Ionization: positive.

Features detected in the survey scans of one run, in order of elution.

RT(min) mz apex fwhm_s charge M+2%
6.32 161.135 2.0e1 4 - -
6.32 179.147 1.9e1 3 - -
6.33 430.135 3.6e1 4 - -
6.33 100.507 1.1e1 4 - -
6.33 117.963 1.0e1 3 - -
6.34 102.093 2.2e1 26 - -
6.34 102.017 8.8e0 5 - -
6.34 111.526 8.1e0 4 - -
6.36 111.986 2.2e1 6 - -
6.36 114.975 1.2e1 9 - -
6.37 112.962 1.5e1 5 - -
6.38 171.996 1.3e1 5 - -
6.39 145.936 1.2e1 5 - -
6.39 236.941 7.1e0 4 - -
6.40 155.007 2.7e1 6 - -
6.40 145.931 1.6e1 5 - -
6.40 159.973 1.2e1 3 - -
6.40 892.218 7.1e0 3 - -
6.42 177.057 2.4e1 5 - -
6.42 556.167 2.2e1 4 - -
6.43 547.298 2.2e1 3 - -
6.43 117.938 6.1e0 4 - -
6.44 155.002 3.0e1 8 - -
6.44 111.520 1.2e1 4 - -
6.44 878.177 8.1e0 3 - -
6.44 186.958 3.2e1 3 - -
6.45 102.013 1.4e1 4 - -
6.47 140.967 7.0e0 3 - -
6.48 176.978 5.1e0 4 - -
6.49 419.105 3.4e1 4 - -
6.49 201.018 2.2e1 8 - -
6.52 149.952 6.1e0 2 - -
6.55 115.967 1.8e1 4 - -
6.55 111.519 7.1e0 6 - -
6.56 155.001 3.3e1 4 - -
6.59 171.994 1.2e1 4 - -
6.60 158.010 2.8e1 10 - -
6.60 112.018 3.1e1 46 - -
6.60 549.312 2.2e1 4 - -
6.61 800.302 1.3e1 5 - -
6.62 112.964 1.4e1 5 - -
6.63 155.004 3.1e1 8 - -
6.63 315.253 1.1e1 4 - -
6.64 128.955 5.2e1 43 - -
6.64 130.973 4.4e1 10 - -
6.64 110.017 1.9e1 5 - -
6.66 549.303 2.3e1 4 - -
6.67 102.091 2.1e1 14 - -
6.67 185.990 1.4e1 4 - -
6.67 143.043 6.1e0 5 - -
6.69 111.524 6.2e0 4 - -
6.70 110.022 2.4e1 6 - -
6.71 143.962 8.1e0 4 - -
6.72 182.986 1.7e1 4 - -
6.73 140.990 8.1e0 4 - -
6.74 112.518 8.1e0 7 - -
6.75 158.004 1.6e1 5 - -
6.75 557.178 1.0e1 5 - -
6.76 155.008 2.6e1 4 - -
6.76 171.150 7.1e0 5 - -
6.79 258.886 6.1e0 5 - -
6.80 100.511 2.2e1 17 - -
6.80 201.009 2.0e1 3 - -
6.80 169.983 9.1e0 4 - -
6.81 139.985 1.4e1 3 - -
6.82 158.009 2.0e1 5 - -
6.82 100.015 5.1e0 4 - -
6.82 102.029 8.1e0 4 - -
6.83 131.975 6.5e0 4 - -
6.86 115.967 1.5e1 6 - -
6.86 110.525 5.1e0 5 - -
6.88 159.969 1.4e1 4 - -
6.88 102.015 1.0e1 6 - -
6.88 100.011 5.2e0 3 - -
6.90 158.005 2.1e1 5 - -
6.90 126.968 8.1e0 6 - -
6.92 186.965 3.8e1 4 - -
6.92 201.012 2.5e1 3 - -
6.93 130.009 1.0e1 7 - -
6.93 112.520 6.6e0 8 - -
6.94 102.095 2.3e1 6 - -
6.94 171.995 1.1e1 6 - -
6.96 114.975 1.3e1 3 - -
6.99 182.985 2.1e1 6 - -
6.99 100.015 5.1e0 5 - -
7.00 140.965 6.1e0 6 - -
7.01 130.015 8.1e0 5 - -
7.01 143.046 5.1e0 7 - -
7.02 599.310 2.6e1 7 - -
7.04 137.995 6.1e0 5 - -
7.04 111.984 2.4e1 11 - -
7.04 102.033 9.1e0 5 - -
7.05 102.092 2.1e1 12 - -
7.05 156.974 8.1e0 4 - -
7.06 115.965 1.6e1 7 - -
7.07 139.989 1.2e1 3 - -
7.09 186.964 3.5e1 8 - -
7.09 102.020 1.6e1 4 - -
7.10 186.960 3.6e1 3 - -
7.11 145.937 1.4e1 5 - -
7.12 276.208 4.9e1 6 - -
7.12 266.070 3.2e1 4 - -
7.12 113.017 6.9e0 8 - -
7.13 385.167 2.9e1 5 - -
7.13 713.388 1.9e1 2 - -
7.13 360.281 1.8e1 4 - -
7.14 710.391 4.5e1 3 - -
7.15 267.078 2.1e1 4 - -
7.15 159.123 1.6e1 4 - -
7.15 196.143 1.4e1 3 - -
7.15 184.989 1.1e1 6 - -
7.16 114.970 1.2e1 6 - -
7.16 140.972 7.1e0 4 - -
7.17 266.065 4.1e1 7 - -
7.18 100.511 2.2e1 25 - -
7.18 158.004 1.7e1 7 - -
7.19 383.157 5.1e1 7 - -
7.19 713.370 1.4e1 4 - -
7.19 117.967 8.5e0 3 - -
7.20 365.143 3.2e1 4 - -
7.20 352.234 2.3e1 4 - -
7.20 307.099 2.1e1 7 - -
7.20 177.132 1.9e1 4 - -
7.20 145.932 1.0e1 5 - -
7.21 112.521 8.1e0 6 - -
7.25 186.960 3.3e1 5 - -
7.25 115.966 1.7e1 7 - -
7.25 140.993 8.1e0 3 - -
7.26 143.964 1.7e1 8 - -
7.26 114.975 1.1e1 6 - -
7.26 315.240 8.1e0 2 - -
7.29 331.085 1.2e1 4 - -
7.29 102.509 5.7e0 5 - -
7.30 139.965 9.5e0 4 - -
7.30 112.516 6.1e0 3 - -
7.31 201.012 1.7e1 4 - -
7.32 115.969 2.2e1 11 - -
7.32 102.015 8.0e0 7 - -
7.32 111.520 7.1e0 3 - -
7.33 100.013 7.1e0 6 - -
7.33 117.940 7.1e0 3 - -
7.36 111.985 2.2e1 12 - -
7.36 226.184 1.2e1 3 - -
7.36 114.970 9.4e0 10 - -
7.37 432.106 9.1e0 4 - -
7.39 110.022 2.2e1 19 - -
7.40 186.965 4.5e1 5 - -
7.40 139.968 8.1e0 5 - -
7.41 130.968 5.1e1 10 - -
7.41 112.018 3.8e1 17 1 -
7.41 100.509 1.9e1 6 - -
7.42 241.890 1.4e1 6 - -
7.42 155.000 3.5e1 3 - -
7.42 110.019 2.2e1 5 - -
7.43 159.971 1.2e1 3 - -
7.45 128.955 4.9e1 17 - -
7.45 117.940 6.5e0 3 - -
7.46 100.512 2.1e1 5 - -
7.47 303.895 1.0e1 3 - -
7.47 432.114 6.1e0 5 - -
7.47 156.997 5.7e0 5 - -
7.48 165.130 2.1e1 3 - -
7.48 323.083 1.8e1 4 - -
7.48 283.064 1.0e1 4 - -
7.48 111.527 8.1e0 3 - -
7.48 171.998 8.8e0 3 - -
7.48 1705.114 6.1e0 4 - -
7.49 147.118 1.8e1 4 - -
7.51 145.938 1.7e1 4 - -
7.51 111.989 1.4e1 5 - -
7.52 102.094 1.6e1 16 - -
7.52 158.010 1.4e1 5 - -
7.52 241.893 8.5e0 4 - -
7.52 102.011 7.1e0 3 - -
7.52 126.961 6.1e0 6 - -
7.53 715.410 3.3e1 5 - -
7.53 387.178 2.6e1 6 - -
7.53 362.303 2.0e1 4 - -
7.53 113.021 7.1e0 3 - -
7.54 201.011 2.0e1 4 - -
7.54 143.957 9.1e0 4 - -
7.56 366.158 4.6e1 6 - -
7.58 147.123 1.9e1 4 - -
7.58 145.934 1.1e1 5 - -
7.58 102.036 5.5e0 4 - -
7.59 101.510 6.1e0 3 - -
7.59 201.015 2.7e1 5 - -
7.59 142.962 8.1e0 7 - -
7.59 301.267 6.1e0 3 - -
7.60 128.952 4.1e1 8 - -
7.60 182.982 3.1e1 4 - -
7.60 111.975 1.3e1 4 - -
7.60 100.013 1.0e1 5 - -
7.62 130.968 4.1e1 4 - -
7.62 114.978 8.1e0 4 - -
7.62 112.517 6.9e0 3 - -
7.63 714.407 4.3e1 4 - -
7.63 177.131 2.5e1 8 - -
7.63 313.286 6.2e0 7 - -
7.64 601.324 2.4e1 4 - -
7.64 115.966 1.6e1 7 - -
7.64 105.073 1.1e1 4 - -
7.64 130.012 9.1e0 6 - -
7.64 133.105 2.4e1 6 - -
7.64 162.135 2.1e1 4 - -
7.64 159.122 1.4e1 5 - -
7.64 480.231 1.1e1 5 - -
7.65 149.136 3.3e1 10 - -
7.65 600.322 2.8e1 2 - -
7.65 273.082 1.8e1 6 - -
7.65 121.107 1.6e1 5 - -
7.65 719.419 7.1e0 3 - -
7.65 184.995 6.1e0 5 - -
7.66 268.081 1.9e1 3 - -
7.66 135.124 1.8e1 4 - -
7.67 130.972 5.1e1 4 - -
7.67 280.098 1.7e1 5 - -
7.67 109.105 8.1e0 5 - -
7.68 328.135 7.1e0 7 - -
7.70 143.968 1.2e1 6 - -
7.70 114.969 6.5e0 3 - -
7.71 111.985 2.1e1 7 - -
7.71 111.519 9.1e0 3 - -
7.72 162.141 2.6e1 9 - -
7.72 145.947 1.4e1 4 - -
7.72 102.019 9.3e0 5 - -
7.72 750.315 6.1e0 4 - -
7.74 483.244 4.8e1 6 - -
7.74 487.278 7.1e0 5 - -
7.75 268.084 2.5e1 4 - -
7.75 310.093 8.1e0 3 - -
7.76 123.085 6.1e0 3 - -
7.77 201.014 2.5e1 11 - -
7.80 115.967 1.7e1 6 - -
7.81 186.963 4.3e1 5 - -
7.81 449.267 7.1e0 3 - -
7.81 102.032 6.1e0 4 - -
7.82 102.094 1.9e1 7 - -
7.83 130.970 5.2e1 116 - -
7.83 111.989 1.8e1 9 - -
7.83 143.961 1.7e1 4 - -
7.83 169.983 1.4e1 4 - -
7.84 102.018 9.4e0 5 - -
7.84 110.522 7.1e0 4 - -
7.84 125.974 7.1e0 6 - -
7.84 682.258 6.1e0 3 - -
7.86 155.000 2.8e1 4 - -
7.86 201.008 2.3e1 5 - -
7.86 236.949 7.1e0 5 - -
7.86 110.020 2.4e1 15 - -
7.88 551.318 1.5e1 5 - -
7.88 513.294 1.1e1 4 - -
7.88 176.977 7.1e0 2 - -
7.89 531.298 2.7e1 3 - -
7.90 567.320 5.1e1 6 - -
7.90 301.258 3.4e1 11 - -
7.90 110.022 2.2e1 6 - -
7.90 142.997 8.1e0 4 - -
7.90 137.985 7.9e0 6 - -
7.91 149.949 9.1e0 6 - -
7.91 112.519 7.7e0 3 - -
7.92 113.017 8.1e0 15 - -
7.92 139.960 7.5e0 4 - -
7.93 679.288 8.1e0 6 - -
7.94 449.282 1.1e1 4 - -
7.95 110.519 6.1e0 4 - -
7.96 112.958 1.3e1 8 - -
7.96 538.199 7.1e0 4 - -
7.97 130.011 1.1e1 4 - -
7.97 115.968 1.7e1 5 - -
7.98 550.316 3.7e1 4 - -
7.98 111.527 1.1e1 4 - -
7.99 111.523 1.5e1 14 - -
7.99 607.305 1.0e1 8 - -
7.99 641.252 6.7e0 8 - -
8.00 159.968 9.0e0 4 - -
8.01 111.984 2.2e1 5 - -
8.01 117.966 1.0e1 4 - -
8.01 143.039 9.1e0 3 - -
8.01 640.244 8.1e0 6 - -
8.01 102.033 6.2e0 3 - -
8.01 583.317 6.1e0 3 - -
8.02 186.961 4.5e1 15 - -
8.02 154.995 3.7e1 5 - -
8.02 257.231 1.8e1 6 - -
8.02 195.920 5.1e0 4 - -
8.03 638.242 3.2e1 4 - -
8.03 513.285 1.1e1 7 - -
8.03 117.939 6.1e0 2 - -
8.03 531.304 2.3e1 8 - -
8.03 568.324 1.8e1 3 - -
8.03 114.976 1.0e1 4 - -
8.03 101.013 6.1e0 4 - -
8.04 155.002 3.3e1 6 - -
8.04 639.248 2.7e1 5 - -
8.04 110.018 2.7e1 13 - -
8.05 158.008 2.0e1 8 - -
8.05 169.982 1.6e1 5 - -
8.06 241.894 1.2e1 3 - -
8.07 467.278 2.0e1 8 - -
8.07 102.095 1.9e1 8 - -
8.07 130.003 6.5e0 4 - -
8.07 680.263 6.1e0 4 - -
8.07 142.974 5.8e0 4 - -
8.08 159.971 1.8e1 5 - -
8.09 185.989 1.2e1 7 - -
8.15 485.295 2.1e1 4 - -
8.16 159.970 1.5e1 4 - -
8.16 145.933 1.2e1 4 - -
8.17 185.995 1.3e1 5 - -
8.18 149.024 9.1e0 5 - -
8.18 275.891 6.3e0 6 - -
8.19 182.991 2.3e1 11 - -
8.19 115.967 2.1e1 10 - -
8.21 143.964 1.5e1 3 - -
8.22 128.956 4.9e1 14 - -
8.22 313.281 9.1e0 3 - -
8.22 113.017 8.1e0 4 - -
8.22 137.997 6.1e0 5 - -
8.23 112.966 1.4e1 6 - -
8.23 193.166 7.1e0 5 - -
8.23 144.990 7.1e0 6 - -
8.24 143.040 7.1e0 4 - -
8.24 155.002 3.4e1 10 - -
8.24 201.011 2.0e1 4 - -
8.25 112.517 1.0e1 4 - -
8.26 228.202 4.1e1 13 - -
8.26 258.898 2.1e1 3 - -
8.26 126.965 6.1e0 5 - -
8.28 175.146 7.1e0 7 - -
8.28 170.965 6.1e0 3 - -
8.28 102.127 6.1e0 6 - -
8.29 184.995 1.1e1 6 - -
8.29 169.982 1.1e1 5 - -
8.29 102.090 1.0e1 3 - -
8.29 153.989 7.1e0 4 - -
8.31 143.966 1.9e1 5 - -
8.32 171.999 1.3e1 3 - -
8.32 145.935 1.2e1 5 - -
8.32 538.215 6.1e0 4 - -
8.33 115.969 2.5e1 22 - -
8.34 142.977 8.9e0 3 - -
8.34 211.175 6.1e0 6 - -
8.35 159.968 1.4e1 10 - -
8.35 185.992 1.2e1 3 - -
8.35 113.019 8.1e0 4 - -
8.36 110.019 3.1e1 13 - -
8.36 158.006 1.7e1 6 - -
8.36 143.962 1.4e1 4 - -
8.38 102.095 2.3e1 9 - -
8.38 144.984 7.1e0 4 - -
8.38 155.999 7.1e0 3 - -
8.39 485.284 1.4e1 4 - -
8.39 113.019 8.1e0 4 - -
8.41 201.011 2.4e1 8 - -
8.41 313.283 1.4e1 6 - -
8.41 131.971 6.1e0 4 - -
8.43 101.508 6.1e0 6 - -
8.44 186.959 3.7e1 11 - -
8.44 182.981 2.2e1 9 - -
8.44 139.989 2.1e1 9 - -
8.45 159.971 1.6e1 10 - -
8.45 139.962 9.6e0 5 - -
8.46 158.004 1.8e1 4 - -
8.46 113.018 1.2e1 4 - -
8.47 112.963 2.2e1 4 - -
8.47 313.283 1.0e1 8 - -
8.47 149.953 6.1e0 8 - -
8.48 128.955 4.9e1 4 - -
8.48 467.282 2.1e1 11 - -
8.50 185.990 1.4e1 6 - -
8.51 114.977 1.2e1 6 - -
8.51 468.279 6.1e0 4 - -
8.52 142.988 1.0e1 7 - -
8.54 130.005 1.0e1 4 - -
8.55 100.011 9.1e0 8 - -
8.57 156.972 1.5e1 6 - -
8.57 337.285 9.1e0 6 - -
8.57 539.230 5.1e0 4 - -
8.57 142.968 1.2e1 3 - -
8.57 228.200 7.1e0 3 - -
8.58 169.985 1.4e1 4 - -
8.60 241.896 1.9e1 4 - -
8.61 111.981 1.3e1 7 - -
8.61 187.961 8.5e0 2 - -
8.62 185.990 1.5e1 8 - -
8.63 110.021 2.8e1 18 - -
8.63 102.092 1.6e1 11 - -
8.63 128.955 5.0e1 25 - -
8.63 102.021 8.1e0 3 - -
8.64 117.956 7.3e0 3 - -
8.65 115.968 2.0e1 5 - -
8.65 142.977 1.3e1 6 - -
8.65 149.956 7.1e0 8 - -
8.66 303.889 9.3e0 6 - -
8.66 165.989 8.1e0 5 - -
8.67 112.518 8.1e0 7 - -
8.68 171.995 1.0e1 6 - -
8.68 113.015 8.1e0 6 - -
8.68 242.897 8.1e0 5 - -
